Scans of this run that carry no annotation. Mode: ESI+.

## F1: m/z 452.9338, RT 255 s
80.0573, 64;
89.0614, 647;
102.0695, 181;
124.0805, 122;
133.0870, 1000;
144.0795, 175;
166.0929, 130;
174.0748, 66;
177.1147, 514;
188.1053, 80;
218.1038, 90;
221.1414, 126;
233.0687, 70;
277.1066, 69;
375.2065, 79;
393.2173, 68;
437.2460, 133

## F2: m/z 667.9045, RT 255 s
73.0298, 34;
80.0559, 31;
86.0965, 62;
87.0454, 82;
89.0613, 659;
102.0678, 128;
117.0933, 74;
124.0832, 98;
128.9546, 39;
129.1045, 41;
131.0720, 42;
133.0875, 1000;
134.0925, 51;
144.0787, 201;
155.1021, 95;
166.0912, 225;
168.1089, 39;
176.1022, 39;
177.1142, 537;
178.1192, 52;
188.1077, 90;
201.1221, 33;
210.1191, 53;
221.1406, 123;
283.1689, 32;
551.3051, 41;
622.0400, 61;
657.3815, 34

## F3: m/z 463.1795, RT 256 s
73.0316, 124;
80.0548, 61;
89.0613, 679;
102.0690, 105;
109.0468, 1000;
124.0824, 146;
133.0876, 871;
139.0541, 66;
144.0789, 177;
146.0977, 60;
177.1151, 396;
221.1415, 70;
233.0749, 71;
262.1275, 73;
278.0952, 73;
361.1341, 76;
375.2048, 54;
393.2081, 68;
421.1683, 73

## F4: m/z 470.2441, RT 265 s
429.2604, 509;
430.2702, 95;
470.2435, 1000

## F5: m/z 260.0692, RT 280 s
109.0451, 1000;
110.0486, 63;
138.0214, 31;
205.0284, 105;
208.0000, 43;
209.0275, 37;
221.9947, 32;
223.0375, 152;
226.0145, 56;
230.0208, 141;
241.0489, 62;
248.0338, 265

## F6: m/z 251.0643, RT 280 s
84.0454, 52;
109.0445, 1000;
110.0507, 61;
120.0147, 59;
165.0655, 77;
205.0288, 157;
208.0048, 76;
221.9900, 39;
223.0366, 171;
224.0402, 41;
230.0214, 318;
231.0290, 46;
236.0646, 46;
241.0516, 85;
248.0340, 563;
249.0359, 79

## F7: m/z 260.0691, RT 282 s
83.0294, 126;
109.0452, 1000;
110.0474, 51;
205.0302, 119;
208.0041, 54;
223.0399, 159;
230.0245, 176;
241.0515, 65;
248.0322, 231

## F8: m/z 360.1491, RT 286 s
109.0458, 31;
216.0824, 35;
217.0837, 13;
242.0815, 12;
243.0911, 153;
244.0973, 23;
317.1141, 13;
331.1331, 16;
333.1423, 16;
343.1218, 117;
344.1222, 27;
345.1238, 22;
358.1330, 33;
360.1493, 1000

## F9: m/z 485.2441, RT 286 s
90.9783, 31;
187.0974, 47;
188.1443, 58;
204.1038, 34;
224.0713, 58;
232.1304, 34;
233.1424, 102;
234.1482, 30;
246.1483, 72;
252.1064, 30;
264.1158, 34;
281.1316, 34;
337.2480, 28;
338.2477, 37;
356.0790, 29;
361.1776, 67;
362.0878, 50;
381.1591, 50;
409.1992, 27;
410.1049, 28;
412.2087, 45;
412.2815, 63;
413.2732, 55;
457.2153, 56;
458.2231, 60;
485.2430, 1000

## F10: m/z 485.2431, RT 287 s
126.0537, 51;
128.9523, 31;
187.0988, 39;
204.1032, 32;
211.1480, 46;
219.0876, 54;
219.1249, 67;
220.1301, 42;
224.0719, 111;
246.1531, 33;
249.1347, 46;
278.1373, 50;
337.2505, 59;
411.2096, 75;
412.2160, 45;
412.2861, 119;
413.2794, 105;
439.2023, 35;
457.2135, 39;
485.2449, 1000

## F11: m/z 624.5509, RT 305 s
477.9897, 42;
540.0074, 128;
558.0191, 38;
622.0291, 1000;
623.0313, 192

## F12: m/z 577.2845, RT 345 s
142.9394, 214;
311.1280, 1000;
312.1318, 132;
313.1221, 58;
329.1374, 30;
440.2281, 37

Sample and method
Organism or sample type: Homo sapiens
MS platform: maXis
Preparation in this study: Feces extracted in 50% MeOH with sulfamethazine, diluted 10x, C18 reversed-phase UHPLC on a Bruker maXis Impact QTOF.
Study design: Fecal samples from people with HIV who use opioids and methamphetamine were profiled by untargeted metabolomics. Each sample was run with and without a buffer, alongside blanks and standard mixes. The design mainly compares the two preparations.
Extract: 50% methanol
Treatment: with buffer
Clinical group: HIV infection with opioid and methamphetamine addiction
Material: feces
Method: C18 RP-UHPLC, Bruker maXis Impact
Title: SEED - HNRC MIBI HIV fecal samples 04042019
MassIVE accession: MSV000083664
